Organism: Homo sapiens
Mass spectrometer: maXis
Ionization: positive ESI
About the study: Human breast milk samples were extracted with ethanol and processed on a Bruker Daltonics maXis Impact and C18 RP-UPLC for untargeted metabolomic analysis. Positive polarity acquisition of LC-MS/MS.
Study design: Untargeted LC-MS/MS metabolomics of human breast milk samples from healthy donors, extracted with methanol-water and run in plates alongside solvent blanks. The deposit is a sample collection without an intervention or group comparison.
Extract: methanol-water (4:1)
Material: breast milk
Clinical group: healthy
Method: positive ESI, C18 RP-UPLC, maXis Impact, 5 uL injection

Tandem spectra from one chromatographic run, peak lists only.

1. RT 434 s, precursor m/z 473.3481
473.3459;10,
378.2244;14,
377.2187;48,
360.2089;7,
359.2836;4,
359.2123;70,
341.1981;4,
331.2310;7,
323.2194;4,
322.7332;8,
322.3591;5,
322.2240;69,
321.1986;20,
304.1848;21,
303.1844;100,
286.1857;4,
285.2382;6,
285.2097;5,
285.1734;39,
268.1732;4,
267.1644;23,
226.1335;6,
224.0478;10,
223.0488;94,
217.1270;59,
212.2108;5,
211.2051;10,
180.1032;5,
171.0168;7,
167.0226;26,
149.0119;34,
131.0036;29,
112.0273;20,
109.1038;5,
103.0212;5,
96.0899;6

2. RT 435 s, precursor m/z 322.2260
320.1695;6,
307.1701;7,
305.1951;14,
304.1922;7,
303.1848;100,
302.1749;7,
299.1218;5,
293.2021;5,
286.1730;10,
285.2385;9,
285.1740;47,
281.1392;5,
279.1229;5,
279.0978;5,
267.1671;27,
265.1501;6,
242.9377;5,
233.0787;5,
226.8743;6,
223.0498;25,
217.1360;6,
211.2040;12,
199.1458;5,
167.0216;39,
150.9477;6,
150.0129;6,
149.0097;42,
131.0002;27,
123.1129;6,
121.0387;8,
112.9900;6,
112.0301;5,
110.1045;7,
109.1025;6

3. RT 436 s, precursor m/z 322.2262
304.3380;6,
303.1855;100,
301.1684;22,
299.1298;7,
297.1136;14,
287.2471;6,
287.1739;5,
286.1777;6,
285.2458;9,
285.1728;17,
283.1592;20,
281.0343;6,
279.1108;5,
277.0878;6,
268.1732;7,
267.1654;22,
265.1479;5,
259.0754;5,
237.0137;7,
229.2210;8,
216.0878;5,
213.0439;7,
208.0927;6,
185.0369;8,
182.0900;7,
174.9885;12,
172.9943;7,
170.9915;6,
167.0231;34,
163.0359;5,
150.0139;6,
149.0091;25,
131.0014;21,
116.9859;6,
112.0303;6,
103.0767;6

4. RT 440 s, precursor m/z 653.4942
604.3422;2,
571.8108;3,
558.0229;2,
487.1242;2,
420.2188;3,
411.0969;2,
371.0711;2,
359.2116;3,
355.2193;3,
353.2695;2,
352.2571;19,
351.2490;73,
350.2607;3,
349.2388;3,
339.2816;2,
339.2133;2,
335.7629;3,
335.2292;2,
335.1825;3,
332.2567;2,
328.2471;2,
326.2364;19,
325.2340;100,
324.0068;2,
323.2598;2,
322.7307;2,
315.1723;3,
303.1833;4,
301.1984;2,
289.2418;2,
285.2452;3,
277.0161;2,
217.1192;3,
194.1143;2,
167.0419;2,
135.0444;3

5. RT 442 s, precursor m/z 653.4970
618.2908;5,
583.2083;5,
568.1902;5,
561.4037;5,
469.1259;6,
433.9695;6,
425.0197;5,
417.1176;5,
375.2492;5,
364.2198;5,
359.1703;5,
353.1806;5,
352.2556;7,
351.2522;56,
329.2296;6,
327.2444;8,
326.2415;13,
325.2322;100,
319.1985;7,
285.1765;6,
217.1308;5,
168.0976;7,
135.1150;5,
132.9641;5,
116.9117;5,
100.9909;9

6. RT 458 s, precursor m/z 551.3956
395.2253;4,
393.2340;9,
375.2780;6,
374.7575;17,
374.2557;72,
356.2202;10,
355.2136;11,
339.2119;8,
338.2103;30,
337.2684;9,
337.2051;100,
329.1721;4,
323.1801;4,
320.2026;7,
319.1936;47,
264.2376;4,
263.2375;17,
245.2258;5,
243.1431;25,
223.0515;7,
206.1252;29,
203.1854;4,
198.1209;5,
197.1195;50,
185.0297;6,
167.0211;24,
166.9869;5,
163.1462;5,
151.1507;4,
149.0100;24,
135.1183;4,
133.0995;6,
131.0008;16,
123.1128;6,
121.1000;7,
95.0867;10

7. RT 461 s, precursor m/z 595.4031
353.1940;1,
337.1932;3,
336.1930;21,
335.1899;100,
319.2094;2,
319.1811;2,
318.1830;13,
317.1783;79,
301.1993;3

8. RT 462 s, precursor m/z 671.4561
671.4536;4,
668.4050;3,
581.7899;2,
475.2056;2,
394.2445;3,
393.2285;10,
377.2707;2,
375.2260;2,
358.4305;2,
357.2252;2,
355.2135;11,
353.2049;2,
351.2548;2,
339.2406;1,
339.1943;2,
338.2064;7,
337.2030;65,
336.1934;20,
335.1905;100,
335.1484;2,
333.1446;2,
328.2230;2,
323.2037;2,
321.2393;2,
320.2005;7,
319.2297;4,
319.1905;14,
318.1855;8,
317.1779;65,
297.0810;2,
265.0132;2,
203.0227;2,
197.1186;2,
184.0895;2,
149.0014;2

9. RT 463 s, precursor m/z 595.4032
369.2315;1,
353.2012;2,
341.1644;1,
339.2988;1,
339.1727;1,
337.2038;4,
336.1922;21,
335.1885;100,
319.2081;3,
319.1710;3,
318.1803;16,
317.2748;1,
317.1782;65,
314.2702;1,
313.2745;2,
312.1935;2,
301.2024;3,
301.1383;2,
287.0609;1,
261.0435;1,
183.0497;1,
121.1003;1

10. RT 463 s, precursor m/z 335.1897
335.1902;100,
333.1649;11,
331.1404;11,
318.1825;22,
317.1774;55,
283.1116;10,
277.0916;6,
223.0276;7,
217.0727;10,
215.0191;7,
213.0375;10,
211.0446;6,
207.0172;7,
203.0128;8,
189.0048;24,
187.0058;9,
185.0098;22,
184.9832;9,
178.9769;9,
177.0157;6,
174.9907;14,
170.9997;8,
169.0138;10,
167.0216;9,
166.9985;13,
163.1026;7,
163.0043;11,
160.9760;13,
156.9766;7,
150.0972;8,
149.0172;8,
148.9865;7,
140.9626;7,
139.0125;6,
130.9981;19,
110.9798;7

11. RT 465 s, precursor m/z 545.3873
543.3340;2,
530.4870;2,
508.2137;2,
382.1898;3,
368.2646;3,
355.2170;2,
353.2125;2,
341.2227;3,
337.2053;7,
336.1924;19,
335.1881;100,
333.1637;3,
325.2067;3,
323.2524;2,
319.1963;3,
319.1761;3,
319.1316;2,
318.1829;21,
317.2744;2,
317.1797;73,
311.1459;3,
301.1991;3,
285.2672;2,
283.2537;2,
279.1185;2,
189.0190;3,
188.9568;2,
179.0658;2,
131.0020;4,
125.0362;2,
109.0974;2,
95.0906;3

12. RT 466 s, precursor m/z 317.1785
317.1778;100,
301.1942;11,
291.1543;11,
287.1609;10,
280.2316;9,
271.1199;12,
269.1033;10,
229.1144;9,
227.0808;11,
215.0900;13,
209.1035;11,
200.0365;11,
199.0626;11,
188.9213;11,
171.0328;22,
165.0016;10,
151.0256;14,
149.0585;20,
148.0145;11,
147.1192;12,
143.0021;12,
140.0821;17,
110.9764;26,
106.0333;12,
105.0316;12

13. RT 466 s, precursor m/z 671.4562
671.4556;6,
666.2728;4,
634.4720;7,
509.1445;4,
464.3489;4,
394.2335;4,
393.2378;14,
392.1130;4,
377.2630;6,
377.0192;6,
367.7572;4,
355.2260;9,
338.2078;5,
337.2025;51,
336.1971;30,
335.1883;100,
320.1928;6,
320.1641;3,
319.1964;15,
318.1846;11,
317.3083;5,
317.1793;97,
316.8152;5,
305.1427;4,
284.9885;4,
258.9167;3,
256.2560;4,
235.0277;4,
233.0497;4,
207.1382;4,
199.0668;5,
195.0699;4,
184.0702;14

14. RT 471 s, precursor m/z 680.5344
405.2508;2,
387.2406;3,
354.2687;8,
353.2664;100,
351.2599;3,
350.7582;11,
350.2580;27,
331.2148;2,
313.2039;1,
231.1425;18,
223.0496;6,
184.0721;4,
112.0276;5

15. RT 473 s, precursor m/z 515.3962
471.2896;7,
406.2664;10,
405.2604;15,
387.2844;6,
387.2423;35,
368.1518;6,
350.7636;7,
350.2600;30,
349.2336;16,
339.6768;7,
332.2164;7,
332.1534;7,
331.2174;32,
330.2146;8,
313.2065;26,
311.1934;16,
295.1909;12,
289.2538;6,
269.0898;6,
265.0031;8,
241.1582;8,
232.1441;9,
231.1469;65,
223.0489;100,
222.2314;6,
194.2033;8,
185.0340;9,
175.0280;5,
167.0217;34,
162.9713;7,
150.0219;6,
149.0096;10,
130.9999;11,
121.0358;17,
112.0260;26,
95.0866;9

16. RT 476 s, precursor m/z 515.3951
461.2842;5,
406.2526;9,
405.2510;42,
389.2580;4,
388.2484;14,
387.2405;44,
369.2297;7,
367.2389;4,
361.2585;4,
359.7668;4,
359.2621;7,
351.7590;4,
351.2602;4,
350.7603;31,
350.2557;67,
349.2258;16,
332.2185;19,
331.2164;81,
314.2152;7,
313.2755;22,
313.2023;41,
311.1983;4,
295.1945;20,
240.1495;14,
231.1425;71,
225.0612;6,
223.0498;100,
205.0334;4,
203.1274;6,
185.0269;4,
167.0231;24,
149.0125;22,
130.9992;16,
112.0290;15,
103.0254;5,
95.0839;4

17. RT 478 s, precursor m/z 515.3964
461.2869;3,
407.2672;4,
406.2573;9,
405.2529;33,
389.2448;9,
388.2454;6,
387.2447;42,
360.2627;4,
351.2739;5,
350.7583;27,
350.2564;68,
349.2263;21,
339.2155;4,
332.2172;24,
331.2157;100,
315.2162;3,
314.2093;13,
313.2748;25,
313.2033;26,
295.1932;20,
240.1511;15,
239.2365;5,
231.1418;47,
224.0561;10,
223.0487;70,
194.1230;4,
190.0286;3,
186.1229;4,
185.0278;3,
167.0226;20,
149.0118;19,
131.0012;17,
130.0367;5,
112.0285;30,
111.1158;4,
109.0999;6

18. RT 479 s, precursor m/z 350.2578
335.2018;5,
332.2206;29,
331.2154;100,
314.2726;8,
313.2726;23,
313.2040;22,
296.1963;10,
295.1981;18,
259.2621;7,
257.2492;10,
240.2394;6,
239.2571;5,
239.2339;11,
223.0485;16,
209.0710;8,
202.1155;5,
201.0979;5,
187.1690;5,
185.0303;11,
185.0067;6,
174.9891;7,
167.0224;16,
165.0219;5,
159.0312;6,
158.8037;6,
157.0969;7,
151.0189;6,
149.0102;21,
139.0037;6,
131.0016;19,
116.9833;9,
113.0949;6,
112.0237;6,
109.1038;6,
98.9764;6,
95.0911;10

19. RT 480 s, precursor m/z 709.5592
381.2895;2,
380.2857;16,
379.2819;73,
363.2637;3,
355.2709;1,
354.2711;18,
353.2659;100,
240.1491;1,
231.1420;2,
223.0483;1,
184.0698;1

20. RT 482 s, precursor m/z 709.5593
381.2908;4,
380.2859;17,
379.2820;79,
378.3360;2,
377.3167;1,
377.2675;2,
376.7762;2,
376.2735;1,
363.7715;2,
363.2642;2,
355.2737;2,
354.2711;21,
353.2668;100,
343.1917;1,
244.1505;2,
231.1417;3,
184.0706;2

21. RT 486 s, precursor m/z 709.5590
381.2865;3,
380.2851;20,
379.2822;100,
354.2701;8,
353.2663;39

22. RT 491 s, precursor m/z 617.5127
617.5123;100,
615.5323;5,
558.0179;12,
540.0029;15,
509.3124;4,
477.9943;9,
475.9950;10,
357.2287;5,
353.9549;4,
353.1799;13,
352.1664;5,
351.9555;7,
339.2197;10,
339.1631;24,
338.1738;9,
337.1687;35,
336.1711;15,
335.1679;34,
334.1697;12,
333.1474;4,
331.1271;4,
321.2068;4,
313.2717;8,
270.0059;6,
255.0818;4,
251.1345;6,
248.9769;5,
239.0566;7,
237.8059;4,
228.1264;4,
217.0192;5,
199.0017;6,
195.0705;4,
172.9973;4,
171.0336;9,
125.9885;4

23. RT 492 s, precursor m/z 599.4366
578.5124;2,
499.3213;2,
485.1433;2,
440.1068;2,
437.2291;2,
419.2512;2,
391.0175;2,
357.2292;1,
356.2661;2,
356.2189;8,
355.2135;27,
352.3636;2,
340.2191;2,
339.2365;4,
338.2093;15,
337.2046;100,
322.2334;2,
321.2244;3,
321.2004;4,
320.1971;2,
319.1940;18,
313.2686;1,
244.0445;1,
242.0760;2,
226.0051;2,
213.0789;2,
184.0695;2

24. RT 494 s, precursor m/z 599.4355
575.4946;3,
565.2714;3,
565.1479;4,
457.0862;3,
369.2060;3,
356.2218;7,
355.2233;13,
340.1248;3,
339.2354;3,
339.2015;6,
338.2112;16,
337.2057;100,
335.1887;7,
334.9988;3,
334.1660;4,
322.2329;4,
321.2058;7,
320.2040;4,
319.1954;21,
317.1882;4,
262.0147;4,
244.0667;4,
241.9512;4,
233.0161;4,
195.9227;4,
186.0442;5,
167.1423;4,
167.0235;3,
158.9937;4

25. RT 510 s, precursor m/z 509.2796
509.2826;100,
453.2169;20,
449.1527;8,
401.8252;6,
370.6857;5,
354.0645;5,
303.0843;6,
278.9059;7,
258.1939;5,
197.0817;8,
163.0174;8,
160.9695;5

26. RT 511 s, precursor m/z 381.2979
381.2957;15,
339.1741;9,
239.0560;9,
225.0463;15,
203.0196;24,
201.0194;14,
199.0259;59,
195.0689;16,
191.0011;18,
189.0056;100,
187.0054;20,
185.0090;54,
184.9858;10,
183.0341;11,
182.9940;12,
181.0497;26,
179.0367;11,
176.9839;25,
174.9894;43,
172.9911;19,
171.0278;10,
170.9953;39,
167.0363;23,
158.9736;11,
157.0191;15,
156.9798;15,
155.0112;10,
153.0215;10,
151.0055;10,
149.0091;12,
145.0143;18,
144.9951;20,
143.0014;27,
140.9869;17,
131.0008;19,
112.9884;10

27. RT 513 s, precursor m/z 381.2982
339.2205;11,
217.0379;15,
213.0405;14,
211.0249;12,
209.0834;12,
205.0183;25,
203.0221;49,
199.0273;52,
197.0188;13,
195.0693;16,
191.0006;17,
189.0058;100,
187.0056;33,
186.0134;11,
185.0116;80,
183.0442;23,
181.0537;22,
176.9828;30,
174.9907;77,
172.9906;18,
171.0292;19,
170.9958;63,
167.0365;11,
167.0000;11,
165.0217;11,
161.0081;22,
157.0164;28,
156.9786;13,
155.0154;11,
153.0217;14,
149.0099;23,
144.9931;12,
143.0004;22,
140.9940;11,
132.9951;12,
130.9992;23

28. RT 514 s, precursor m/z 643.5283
643.5302;100,
641.9399;5,
641.4785;2,
641.4307;6,
438.1057;2,
389.2951;2,
361.2673;3,
358.2384;3,
342.9288;2,
341.2945;3,
340.2990;2,
339.2917;8,
339.2123;3,
309.0215;2,
305.2477;3,
284.2715;2,
274.0954;2,
210.9681;2,
184.0750;3,
172.0132;2,
171.0145;4,
162.9460;2,
153.0007;2,
149.1341;3,
93.0708;2

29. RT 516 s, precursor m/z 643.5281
643.5318;100,
642.0176;3,
641.9279;3,
641.4384;15,
537.0129;2,
456.7891;3,
339.2903;9,
339.2157;4,
327.2290;4,
279.9893;3,
227.1328;2,
184.0748;9,
178.9596;2,
173.0103;2,
172.0103;3,
171.0111;4,
153.1245;3,
141.9618;3

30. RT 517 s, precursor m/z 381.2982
381.2987;75,
223.0944;12,
219.0346;15,
217.0399;15,
205.0172;26,
203.0219;36,
199.0284;46,
197.0637;13,
191.0010;41,
189.0058;100,
187.0073;38,
185.0478;21,
185.0119;40,
184.9864;15,
183.0286;11,
179.0150;12,
176.9845;11,
175.9952;11,
174.9901;60,
173.0169;11,
171.0267;14,
170.9957;45,
169.0283;14,
167.0398;14,
166.9996;13,
163.0113;13,
161.0128;29,
157.0157;41,
156.9789;15,
149.0143;16,
146.9931;11,
144.9891;11,
142.9984;15,
140.9865;32,
132.9967;15,
131.0002;24

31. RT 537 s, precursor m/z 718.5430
579.5440;6,
578.5188;23,
577.5166;100,
576.5045;21,
575.5079;19,
470.4284;5,
399.7770;7,
340.2831;7,
313.2733;8,
308.3016;8,
292.7940;5,
284.8442;7,
239.2331;7,
237.7565;6,
193.0354;6,
184.0710;43,
150.9867;7,
149.1333;8,
121.1038;10,
95.0833;7,
93.0688;6

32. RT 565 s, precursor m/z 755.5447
737.5246;3,
695.5101;2,
679.4509;3,
669.4321;2,
621.4167;4,
617.5165;4,
570.5231;5,
563.3694;4,
505.3371;5,
503.3293;3,
447.2968;3,
390.2770;2,
389.2950;3,
389.2446;3,
388.2935;3,
371.2477;3,
367.3172;3,
364.2835;3,
363.2846;4,
362.2797;5,
361.2715;11,
327.2831;2,
313.1996;3,
308.2995;2,
233.1756;2,
203.1762;2,
185.0725;4,
184.0738;100,
157.1048;3,
148.1253;2,
147.1181;2,
146.9812;2,
143.0854;2,
133.0981;3,
125.0008;3,
117.0903;6

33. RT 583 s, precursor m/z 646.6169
643.5177;4,
629.6178;5,
628.6005;10,
323.2529;4,
319.3601;3,
283.2846;4,
282.2807;20,
280.2675;8,
266.2787;3,
265.2688;20,
264.2695;100,
263.2523;4,
262.2562;32,
259.0163;4,
252.2698;7,
250.2571;6,
173.0748;4,
162.0410;4,
98.9878;4

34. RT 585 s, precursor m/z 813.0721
795.5385;7,
793.5756;8,
752.5105;7,
737.5029;16,
735.4763;7,
728.9421;7,
714.5121;7,
679.4514;22,
674.5472;7,
643.5167;12,
642.5151;8,
621.4153;15,
619.4066;7,
563.3851;12,
561.3705;7,
506.3372;9,
505.3410;34,
448.2986;9,
447.2907;26,
446.2858;8,
445.2865;7,
389.2479;7,
365.2735;11,
313.1960;6,
267.2668;8,
257.1712;10,
255.1496;7,
252.1865;6,
233.1806;17,
207.9415;8,
193.1179;7,
184.0733;100,
175.1384;10,
151.1102;11,
117.0910;20,
87.0372;8

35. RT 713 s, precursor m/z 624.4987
622.7460;2,
622.0295;100,
607.9774;2,
578.5239;4,
559.0231;2,
558.0146;5,
540.9993;3,
540.0056;11,
486.2544;3,
481.3642;2,
477.9836;6,
475.9968;4,
455.9983;2,
413.2208;2,
407.2060;4,
393.9728;5,
355.1924;3,
344.1989;2,
337.1638;2,
317.1683;3,
314.2787;3,
313.2745;5,
287.0397;3,
269.9339;3,
251.1307;2,
249.9889;2,
203.0251;2,
192.0041;3,
185.0465;3,
181.9456;2,
173.0082;2,
167.1368;2,
149.1295;2,
123.1144;3,
119.9588;2,
115.9674;3

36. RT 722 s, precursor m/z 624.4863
622.0288;100,
558.0155;4,
541.0145;2,
540.0046;10,
477.9897;5,
475.9905;4,
455.9872;2,
415.9690;2,
413.9757;2,
395.9630;1,
393.9697;2,
351.9595;1,
331.9543;1,
313.2736;1
